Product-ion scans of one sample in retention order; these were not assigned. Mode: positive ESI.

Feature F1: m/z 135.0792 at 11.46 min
84.0324 10
93.0453 100
94.0531 75
95.0612 4
135.0793 80

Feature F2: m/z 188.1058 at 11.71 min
65.0268 69
66.0347 4
82.0532 4
93.0456 5
105.0448 5
106.0405 10
106.0531 30
107.0608 14
120.0560 4
121.0640 5
122.0718 4
124.0634 5
139.0501 10
146.0719 17
147.0666 33
147.0791 90
148.0749 7
148.0867 26
161.0819 9
162.0898 4
165.0773 8
165.0897 8
173.0827 9
188.1068 100

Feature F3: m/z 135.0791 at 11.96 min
84.0325 11
93.0453 100
94.0531 76
95.0612 5
135.0793 85

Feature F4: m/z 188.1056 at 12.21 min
65.0268 63
66.0346 6
93.0454 8
105.0453 5
106.0404 11
106.0530 25
107.0608 14
120.0559 6
124.0642 5
139.0507 7
146.0712 12
147.0666 32
147.0793 100
148.0744 13
148.0870 20
161.0827 16
162.0903 6
165.0769 11
165.0897 8
173.0820 6
188.1057 94

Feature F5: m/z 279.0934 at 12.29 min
74.0076 5
106.0529 4
149.0236 21
206.1005 5
219.0570 20
279.0939 100

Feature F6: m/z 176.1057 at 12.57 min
82.0532 75
83.0610 5
93.0454 4
94.0531 13
95.0609 31
108.0686 12
120.0559 9
134.0715 48
135.0793 100
153.0897 6
161.0823 14
176.1058 99

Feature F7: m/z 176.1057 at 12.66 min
68.0503 4
82.0532 86
83.0565 8
83.0611 5
94.0532 14
95.0610 36
108.0686 12
120.0560 10
134.0714 46
135.0795 100
136.0838 16
137.0825 5
153.0900 5
161.0821 16
176.1059 89

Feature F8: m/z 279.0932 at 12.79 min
51.0275 4
70.9892 4
112.0879 6
149.0236 16
150.0257 5
210.9585 5
219.0576 18
279.0932 100

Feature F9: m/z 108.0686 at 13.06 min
66.0346 9
67.0298 24
67.0424 16
68.0502 9
80.0501 8
81.0579 11
93.0453 8
108.0686 100

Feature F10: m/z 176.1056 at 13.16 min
82.0532 74
83.0610 5
93.0453 5
94.0531 14
95.0609 33
108.0686 11
120.0559 9
134.0714 49
135.0792 100
153.0896 7
161.0822 13
176.1058 94

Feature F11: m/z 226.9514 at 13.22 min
90.9772 100
158.9644 7
159.0225 4
173.9941 16
183.0304 10
186.0774 4

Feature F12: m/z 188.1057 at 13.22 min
65.0268 59
66.0348 4
67.0298 8
93.0453 8
106.0404 11
106.0529 31
107.0611 16
120.0559 8
124.0637 5
139.0499 7
146.0715 12
146.9986 4
147.0666 42
147.0792 89
148.0748 6
148.0867 28
161.0822 11
162.0901 6
165.0770 7
165.0896 8
172.0752 5
173.0827 8
188.1056 100

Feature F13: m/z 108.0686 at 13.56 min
66.0346 10
67.0298 25
67.0424 15
68.0502 8
80.0501 7
81.0580 10
93.0453 8
108.0686 100

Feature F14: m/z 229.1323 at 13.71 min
73.9571 5
122.0723 7
147.0662 20
147.0794 20
173.9934 6
175.9898 27
176.0090 41
178.0047 6
185.0255 14
185.0466 7
187.0977 42
188.1063 100
200.9233 6
212.0701 7

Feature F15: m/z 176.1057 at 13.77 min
68.0503 5
82.0532 83
83.0567 8
83.0612 4
93.0453 5
94.0532 16
95.0610 39
96.0696 4
108.0686 13
120.0560 10
134.0715 52
135.0795 100
136.0825 16
137.0826 6
153.0899 8
161.0824 15
176.1059 91

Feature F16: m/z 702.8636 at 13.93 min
90.9772 59
158.9641 50
226.9517 100
362.9285 6
674.1054 4

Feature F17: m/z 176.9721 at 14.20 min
67.0298 8
68.0500 11
82.0531 39
95.0609 35
107.0610 8
109.0765 25
110.0716 16
111.0790 8
111.0924 11
113.9641 11
119.0606 8
122.0715 13
130.9663 8
134.0716 45
135.0567 8
135.0660 13
135.0788 26
135.0897 7
136.0742 21
136.0870 100
137.0952 44
148.0878 11
148.8909 7
148.9775 8
149.0822 18
150.1031 13
154.0977 30
160.0871 16
161.0831 10
167.2068 7
175.0984 16

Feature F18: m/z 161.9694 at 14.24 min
54.0347 4
55.9352 9
68.0502 8
70.9425 28
71.9409 6
79.0297 4
88.9528 12
93.0453 18
96.0451 6
111.9688 100
112.9671 13
120.0559 17
121.0637 9
128.9510 18
129.9791 21
130.9776 5
133.9700 4
134.0715 6
146.9616 6

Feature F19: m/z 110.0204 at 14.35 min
51.9409 4
55.9353 5
67.0551 5
67.9357 100
68.0503 16
68.9358 36
68.9435 23
69.0455 15
69.9344 5
72.9379 51
82.0659 7
83.0612 4
85.9462 5
87.0047 43
90.9483 20
96.0099 4
100.0249 9
105.0038 10

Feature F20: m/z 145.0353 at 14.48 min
55.9352 30
62.9298 10
72.9379 14
84.9602 7
90.9482 32
97.0082 5
103.9560 17
104.0090 5
107.9508 4
118.9674 7
121.9664 52
122.0196 100

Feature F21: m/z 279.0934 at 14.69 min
56.0077 3
149.0237 35
219.0567 25
279.0937 100

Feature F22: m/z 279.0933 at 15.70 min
55.9355 3
57.0709 4
112.0851 4
149.0234 28
159.0900 4
219.0577 21
242.9683 4
279.0933 100

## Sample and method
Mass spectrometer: Q Exactive
Run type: blank
Data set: samples run for paper
